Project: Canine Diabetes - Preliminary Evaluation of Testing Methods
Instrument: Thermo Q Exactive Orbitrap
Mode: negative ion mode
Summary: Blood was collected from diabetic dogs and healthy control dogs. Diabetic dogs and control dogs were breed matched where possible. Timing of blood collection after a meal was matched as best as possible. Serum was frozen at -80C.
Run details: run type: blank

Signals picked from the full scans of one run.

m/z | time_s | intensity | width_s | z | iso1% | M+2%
213.0894 | 861 | 3.1e4 | 6 | - | - | -
229.9159 | 861 | 2.7e4 | 2 | - | - | -
191.0938 | 861 | 2.6e4 | 4 | - | - | -
183.0674 | 861 | 2.5e4 | 5 | - | - | -
182.0569 | 861 | 2.4e4 | 3 | - | - | -
115.0303 | 861 | 2.2e4 | 3 | - | - | -
172.0280 | 861 | 2.1e4 | 4 | - | - | -
91.0297 | 861 | 1.5e5 | 44 | - | - | -
145.9314 | 861 | 4.2e4 | 38 | - | - | -
216.0888 | 861 | 3.8e4 | 3 | - | - | -
141.0207 | 861 | 2.5e4 | 2 | - | - | -
237.0892 | 861 | 2.5e4 | 1 | - | - | -
117.0287 | 861 | 2.5e4 | 1 | - | - | -
156.0312 | 861 | 2.4e4 | 1 | - | - | -
904.5314 | 861 | 2.3e4 | 3 | - | - | -
205.0729 | 861 | 2.3e4 | 2 | - | - | -
158.0358 | 861 | 2.2e4 | 3 | - | - | -
139.0512 | 861 | 2.2e4 | 3 | - | - | -
200.8508 | 861 | 2.2e4 | 4 | - | - | -
116.8954 | 862 | 1.1e5 | 8 | - | - | -
90.9809 | 862 | 4.3e4 | 29 | - | - | -
291.1603 | 862 | 2.2e4 | 3 | - | - | -
86.0243 | 863 | 2.7e4 | 5 | - | - | -
100.0036 | 863 | 7.1e4 | 2 | - | - | -
72.9925 | 863 | 4.1e4 | 1 | - | - | -
102.0195 | 863 | 3.0e4 | 2 | - | - | -
112.0041 | 863 | 2.6e4 | 2 | - | - | -
129.0307 | 863 | 2.6e4 | 2 | - | - | -
127.9421 | 863 | 2.5e4 | 2 | - | - | -
181.0730 | 863 | 2.1e4 | 3 | - | - | -
126.0196 | 863 | 2.0e4 | 2 | - | - | -
115.0400 | 863 | 3.1e4 | 511 | - | - | -
196.0249 | 863 | 3.0e4 | 2 | - | - | -
202.9290 | 863 | 2.1e4 | 1 | - | - | -
210.0784 | 864 | 3.4e4 | 2 | - | - | -
117.0606 | 864 | 3.2e4 | 4 | - | - | -
93.0093 | 864 | 3.2e4 | 2 | - | - | -
84.0198 | 864 | 3.0e4 | 2 | - | - | -
193.9323 | 864 | 3.4e4 | 6 | - | - | -
128.8814 | 864 | 3.2e4 | 8 | - | - | -
